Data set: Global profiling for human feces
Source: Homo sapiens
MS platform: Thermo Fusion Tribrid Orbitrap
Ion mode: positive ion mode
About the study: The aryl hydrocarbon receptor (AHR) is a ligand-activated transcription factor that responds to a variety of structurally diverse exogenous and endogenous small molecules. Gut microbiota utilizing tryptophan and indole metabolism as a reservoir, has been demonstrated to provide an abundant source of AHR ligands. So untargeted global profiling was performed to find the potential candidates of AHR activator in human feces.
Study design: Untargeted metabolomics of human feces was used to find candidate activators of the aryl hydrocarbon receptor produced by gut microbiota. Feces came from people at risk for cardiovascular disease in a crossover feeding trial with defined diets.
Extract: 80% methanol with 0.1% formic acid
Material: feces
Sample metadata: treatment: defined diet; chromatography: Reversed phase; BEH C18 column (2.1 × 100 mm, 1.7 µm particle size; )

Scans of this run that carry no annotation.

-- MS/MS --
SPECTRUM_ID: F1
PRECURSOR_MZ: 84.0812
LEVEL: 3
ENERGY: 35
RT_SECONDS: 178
Peak m/z	Int.
50.2916	195
56.0499	560
67.0545	266
69.0574	375
84.0811	999

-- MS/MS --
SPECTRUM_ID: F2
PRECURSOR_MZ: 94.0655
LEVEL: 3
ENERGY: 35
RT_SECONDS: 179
Peak m/z	Int.
51.0730	104
77.8473	112
94.0653	999

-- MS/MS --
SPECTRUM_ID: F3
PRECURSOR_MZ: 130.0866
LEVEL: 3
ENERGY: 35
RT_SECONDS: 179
Peak m/z	Int.
63.5314	180
67.0542	195
84.0808	999
114.8175	177

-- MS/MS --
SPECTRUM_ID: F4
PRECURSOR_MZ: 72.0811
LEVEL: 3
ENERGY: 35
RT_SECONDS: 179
Peak m/z	Int.
55.0546	189
55.7519	50
56.0499	145
57.0577	290
70.0656	169
72.0810	999

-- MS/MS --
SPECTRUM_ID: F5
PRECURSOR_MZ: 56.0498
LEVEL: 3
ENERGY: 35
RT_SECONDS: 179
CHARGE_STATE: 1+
Peak m/z	Int.
56.0498	999
56.4489	742

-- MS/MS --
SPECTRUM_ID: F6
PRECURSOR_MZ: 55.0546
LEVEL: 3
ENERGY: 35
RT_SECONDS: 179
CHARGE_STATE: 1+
Peak m/z	Int.
52.4718	993
52.6953	999

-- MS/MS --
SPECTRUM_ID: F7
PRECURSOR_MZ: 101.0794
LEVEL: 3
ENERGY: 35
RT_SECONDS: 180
Peak m/z	Int.
50.1115	808
50.7332	843
55.1807	951
56.3859	707
56.8073	807
60.6653	738
62.0799	879
63.8076	849
66.4557	997
68.5609	889
68.6239	746
70.5916	999
71.7841	740
74.2923	760
78.0047	795
78.5387	659
79.5521	843
83.8992	816
88.5748	711
89.0035	884
92.1197	723
96.1022	992

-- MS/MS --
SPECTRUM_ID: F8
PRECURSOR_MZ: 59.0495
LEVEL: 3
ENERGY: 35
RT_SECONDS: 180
Peak m/z	Int.
50.4581	910
50.5058	934
51.4022	999
52.2305	970
56.0242	976

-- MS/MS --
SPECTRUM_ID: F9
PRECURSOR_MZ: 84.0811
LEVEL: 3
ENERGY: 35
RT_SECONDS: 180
Peak m/z	Int.
56.0498	649
84.0811	999

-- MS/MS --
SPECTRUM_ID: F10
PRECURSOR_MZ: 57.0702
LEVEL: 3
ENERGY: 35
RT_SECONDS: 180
Peak m/z	Int.
51.5903	834
51.8241	890
55.4149	999

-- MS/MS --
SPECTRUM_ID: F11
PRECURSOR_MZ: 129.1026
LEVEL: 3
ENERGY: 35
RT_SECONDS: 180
Peak m/z	Int.
84.0814	999

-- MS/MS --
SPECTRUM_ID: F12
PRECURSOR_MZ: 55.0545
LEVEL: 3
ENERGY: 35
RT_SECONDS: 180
Peak m/z	Int.
51.8628	853
51.9865	999
52.0212	934

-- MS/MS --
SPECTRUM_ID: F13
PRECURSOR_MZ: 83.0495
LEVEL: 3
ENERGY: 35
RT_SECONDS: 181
Peak m/z	Int.
53.0949	940
54.4305	816
56.3197	744
56.7175	772
57.0758	697
59.7976	739
59.8468	716
60.0274	882
60.2097	765
62.2836	869
62.5175	761
62.9776	999
66.1428	735
69.9523	839
71.1623	700
73.2292	727
73.5463	727
73.9328	931
74.1657	942
75.9607	840
77.2023	825
80.1728	742

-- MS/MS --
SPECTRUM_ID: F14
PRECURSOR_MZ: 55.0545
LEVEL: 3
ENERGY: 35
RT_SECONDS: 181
Peak m/z	Int.
50.2937	916
52.1592	999
52.9031	823

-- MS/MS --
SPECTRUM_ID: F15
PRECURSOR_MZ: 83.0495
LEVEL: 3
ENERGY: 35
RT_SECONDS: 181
Peak m/z	Int.
51.4703	728
55.4271	687
56.7620	999
57.0637	648
57.1493	730
63.7925	713
65.6980	709
66.6252	671
67.8359	662
67.8453	657
72.7823	821
78.8905	819
80.6816	735

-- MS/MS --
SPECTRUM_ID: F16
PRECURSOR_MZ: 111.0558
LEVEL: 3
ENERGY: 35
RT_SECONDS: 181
Peak m/z	Int.
90.6138	999
100.9441	719

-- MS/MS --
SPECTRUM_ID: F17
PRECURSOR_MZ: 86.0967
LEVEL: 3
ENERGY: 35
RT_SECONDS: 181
Peak m/z	Int.
67.6720	182
78.3766	199
86.0967	999

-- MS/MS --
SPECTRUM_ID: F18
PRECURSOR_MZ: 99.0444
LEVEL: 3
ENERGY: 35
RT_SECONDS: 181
Peak m/z	Int.
60.0161	812
70.2284	859
76.4653	999

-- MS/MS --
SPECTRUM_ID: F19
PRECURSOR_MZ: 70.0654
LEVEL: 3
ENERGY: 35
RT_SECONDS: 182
Peak m/z	Int.
60.1343	47
70.0653	999

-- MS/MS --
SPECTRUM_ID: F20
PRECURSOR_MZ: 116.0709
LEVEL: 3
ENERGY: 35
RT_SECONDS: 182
Peak m/z	Int.
58.9142	999
84.3029	853
85.5288	859

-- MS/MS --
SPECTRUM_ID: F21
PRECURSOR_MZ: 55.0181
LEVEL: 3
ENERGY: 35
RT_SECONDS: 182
Peak m/z	Int.
50.5303	933
51.7116	841
53.5168	999

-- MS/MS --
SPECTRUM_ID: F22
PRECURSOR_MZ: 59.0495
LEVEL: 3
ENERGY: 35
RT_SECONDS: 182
Peak m/z	Int.
50.9197	822
51.9175	775
53.3972	753
54.7478	860
55.5490	727
56.5162	999
57.4174	801

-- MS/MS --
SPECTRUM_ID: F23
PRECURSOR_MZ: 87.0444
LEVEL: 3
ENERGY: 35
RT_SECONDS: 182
Peak m/z	Int.
51.1084	736
62.1684	999
62.3367	970

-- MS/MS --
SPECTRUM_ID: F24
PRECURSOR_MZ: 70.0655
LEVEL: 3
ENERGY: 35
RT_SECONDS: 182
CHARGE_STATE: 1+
Peak m/z	Int.
52.1858	999
57.5818	990

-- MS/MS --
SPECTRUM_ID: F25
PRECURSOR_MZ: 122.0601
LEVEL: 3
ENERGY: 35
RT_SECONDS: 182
Peak m/z	Int.
50.6186	348
62.6305	300
67.0548	380
94.0654	999
102.0027	314
122.0607	448

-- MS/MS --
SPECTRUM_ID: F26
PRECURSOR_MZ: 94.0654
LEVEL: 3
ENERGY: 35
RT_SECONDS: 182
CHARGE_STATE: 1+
Peak m/z	Int.
87.4941	999

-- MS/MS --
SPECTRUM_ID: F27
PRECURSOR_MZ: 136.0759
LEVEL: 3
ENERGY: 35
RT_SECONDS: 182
Peak m/z	Int.
61.6906	452
99.2170	518
136.0764	999

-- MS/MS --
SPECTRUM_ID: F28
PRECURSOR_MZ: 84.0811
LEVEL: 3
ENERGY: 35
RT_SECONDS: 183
Peak m/z	Int.
55.0546	80
56.0497	418
67.0545	26
67.9307	21
68.3862	20
82.0657	82
84.0810	999

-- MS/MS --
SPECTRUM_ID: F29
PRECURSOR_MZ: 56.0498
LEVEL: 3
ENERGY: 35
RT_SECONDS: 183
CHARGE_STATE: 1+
Peak m/z	Int.
50.4243	590
52.0010	603
52.1964	625
52.9474	576
52.9915	673
53.7613	548
54.5231	590
56.0499	999

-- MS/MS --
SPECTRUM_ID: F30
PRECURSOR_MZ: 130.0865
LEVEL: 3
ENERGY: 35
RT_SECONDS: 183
Peak m/z	Int.
61.4665	802
84.0807	999
118.5238	873
